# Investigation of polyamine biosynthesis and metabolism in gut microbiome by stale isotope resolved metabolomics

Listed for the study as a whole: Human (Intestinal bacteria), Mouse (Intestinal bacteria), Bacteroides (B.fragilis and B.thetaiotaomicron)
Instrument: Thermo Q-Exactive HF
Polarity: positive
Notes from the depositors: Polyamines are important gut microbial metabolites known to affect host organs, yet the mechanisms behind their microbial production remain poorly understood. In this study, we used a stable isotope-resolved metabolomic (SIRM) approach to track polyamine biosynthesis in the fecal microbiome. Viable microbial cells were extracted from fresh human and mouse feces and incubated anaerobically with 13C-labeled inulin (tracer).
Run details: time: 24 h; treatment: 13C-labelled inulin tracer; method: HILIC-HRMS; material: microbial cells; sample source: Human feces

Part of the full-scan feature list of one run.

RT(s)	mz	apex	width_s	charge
42	136.021	1.7e6	4	-
42	133.086	1.2e6	4	-
42	101.060	6.1e5	7	-
42	145.122	4.2e5	25	1
44	128.953	2.0e6	36	-
44	118.123	1.9e6	3	-
44	234.917	2.5e5	26	-
45	102.100	2.3e5	3	-
45	118.123	1.7e6	2	-
45	102.156	3.0e5	6	-
48	101.060	5.0e5	6	-
48	103.125	3.3e5	2	-
49	80.050	2.3e6	2	-
50	102.125	4.7e5	4	-
50	80.050	2.3e6	5	-
50	118.123	1.7e6	6	-
50	136.021	1.5e6	3	-
50	133.086	9.9e5	3	-
51	74.097	2.4e6	4	-
52	74.061	2.2e6	2	-
53	74.061	2.5e6	2	-
53	136.021	2.3e6	3	-
53	118.123	2.3e6	6	-
53	171.149	2.2e6	57	1
53	261.242	1.7e6	65	-
53	205.086	1.4e6	65	1
53	251.185	1.1e6	62	1
53	139.112	9.0e5	27	-
53	292.284	6.8e5	65	-
53	149.977	6.1e5	66	-
53	308.279	5.0e5	65	-
53	168.946	3.1e5	31	-
53	308.243	3.0e5	23	-
53	336.310	3.0e5	32	-
53	322.295	2.9e5	33	1
53	291.216	2.9e5	8	1
53	199.180	2.7e5	62	1
53	144.065	2.3e5	17	-
53	151.974	2.2e5	42	-
53	206.067	2.1e5	33	-
53	128.107	2.1e5	52	-
54	101.060	3.8e5	3	-
54	102.092	4.7e5	7	-
54	102.101	3.1e5	5	-
55	103.125	2.9e5	8	-
55	102.155	2.2e5	5	-
55	136.021	1.6e6	8	-
57	72.081	3.9e5	2	-
58	101.060	4.0e5	10	-
58	103.125	3.7e5	7	-
60	118.123	1.5e6	2	-
61	118.123	1.9e6	1	-
62	74.097	2.3e6	3	-
63	74.061	2.4e6	2	-
66	74.061	2.0e6	2	-
67	74.097	2.7e6	3	-
67	118.123	1.8e6	6	-
67	136.021	1.5e6	4	-
67	103.125	3.8e5	6	1
68	80.050	2.8e6	4	-
68	73.065	2.0e6	4	-
68	101.060	6.0e5	4	-
68	102.092	5.7e5	6	-
69	74.061	2.2e6	2	-
70	136.021	1.5e6	3	-
71	80.050	2.7e6	5	-
71	118.123	2.1e6	3	-
71	73.065	1.3e6	5	-
71	102.100	4.1e5	3	1
71	103.125	3.6e5	4	-
72	136.021	1.3e6	2	-
73	103.125	3.4e5	1	-
74	118.123	2.2e6	3	-
74	73.065	1.8e6	1	1
74	136.021	1.6e6	3	-
74	133.086	1.3e6	12	-
74	101.060	5.3e5	9	-
74	104.071	4.6e5	21	-
74	103.125	3.6e5	5	-
75	111.056	2.6e5	62	-
78	74.097	2.7e6	1	-
78	80.050	2.3e6	2	-
78	73.065	1.8e6	4	1
79	118.123	2.7e6	5	-
79	73.065	2.0e6	3	-
79	88.113	7.3e5	38	-
79	193.143	6.5e5	65	1
79	79.022	5.4e5	18	-
79	104.071	5.3e5	7	1
79	72.081	4.2e5	28	-
79	135.101	2.6e5	63	-
80	118.123	2.3e6	2	-
80	136.021	2.1e6	5	-
80	128.953	1.4e6	13	-
80	171.113	9.6e5	63	-
80	278.269	9.3e5	65	-
80	139.112	8.0e5	30	-
80	236.113	7.2e5	65	-
80	150.027	4.6e5	41	1
80	159.065	4.1e5	27	-
80	239.139	3.4e5	48	-
80	146.165	3.3e5	52	-
80	296.258	3.1e5	40	1
80	262.245	2.9e5	40	-
80	319.284	2.3e5	60	-
80	148.172	2.1e5	60	-
81	102.101	3.3e5	6	-
83	73.065	1.5e6	3	-
83	102.155	2.4e5	9	-
85	118.123	2.1e6	7	-
85	73.065	1.9e6	1	-
85	133.086	1.3e6	6	-
85	101.060	5.8e5	5	-
85	103.125	4.8e5	2	-
90	118.123	2.4e6	1	-
90	73.065	1.9e6	5	1
90	88.113	7.4e5	13	1
90	104.071	6.3e5	7	-
90	79.022	5.0e5	8	-
90	72.081	3.4e5	5	-
90	266.243	2.1e5	34	-
91	136.021	1.7e6	10	-
91	118.123	2.6e6	5	1
91	133.086	1.3e6	1	-
91	60.045	7.2e5	19	-
91	101.060	6.8e5	5	-
91	103.125	5.2e5	12	1
91	163.133	3.5e5	62	-
91	116.017	3.4e5	66	-
92	133.086	1.1e6	1	1
92	128.954	9.9e5	1	-
92	104.071	5.7e5	6	-
92	72.081	2.7e5	4	-
94	234.077	3.1e5	16	-
95	74.097	1.9e6	9	-
97	430.528	2.2e5	10	-
99	359.733	3.3e5	10	-
99	344.423	2.1e5	6	-
99	359.984	2.0e5	8	-
100	430.278	2.1e5	7	-
100	384.582	6.7e5	11	3
100	328.199	4.8e5	9	3
100	422.592	3.8e5	8	3
100	387.990	2.6e5	6	-
100	401.259	2.4e5	3	-
100	292.192	2.2e5	6	-
100	290.189	7.9e5	10	3
100	359.482	4.4e5	7	-
100	288.688	3.6e5	7	-
100	389.588	3.2e5	7	-
100	576.369	2.7e5	10	-
100	479.309	2.5e5	9	3
100	417.920	2.5e5	7	3
100	288.939	2.5e5	7	-
100	317.196	2.1e5	6	-
102	362.986	2.5e5	7	2
102	569.460	3.5e5	9	1
102	323.528	2.8e5	9	-
102	389.253	5.5e5	9	-
102	491.796	4.3e5	8	2
102	294.861	3.8e5	9	-
102	478.975	3.2e5	7	-
102	442.289	2.5e5	10	-
102	351.577	2.5e5	8	-
102	575.487	2.4e5	11	-
102	334.729	2.1e5	7	-
103	541.429	5.5e5	10	1
103	578.512	2.7e5	12	-
103	334.479	2.7e5	8	-
103	363.237	2.5e5	7	-
104	568.457	8.7e5	9	-
104	351.243	4.0e5	9	-
104	577.481	2.6e5	12	1
104	559.473	2.1e5	9	1
104	576.498	1.8e6	12	1
104	540.426	1.6e6	10	-
104	680.480	1.2e6	7	1
104	338.341	1.1e6	10	1
104	350.206	1.1e6	13	2
104	434.780	9.0e5	13	2
104	492.324	8.5e5	13	1
104	357.214	8.1e5	8	2
104	663.453	7.0e5	7	1
104	574.483	6.7e5	11	-
104	575.466	6.6e5	13	1
104	536.165	6.2e5	7	1
104	502.316	5.5e5	8	1
104	462.146	5.4e5	7	-
104	764.573	5.2e5	7	1
104	441.787	5.1e5	9	1
104	573.451	4.3e5	12	1
104	557.457	4.1e5	12	1
104	592.493	4.0e5	13	1
104	610.184	3.9e5	5	1
104	256.850	3.8e5	8	-
104	485.290	3.3e5	13	-
104	484.788	3.0e5	9	-
104	684.202	2.8e5	7	-
104	295.195	2.5e5	7	3
104	504.323	2.3e5	12	1
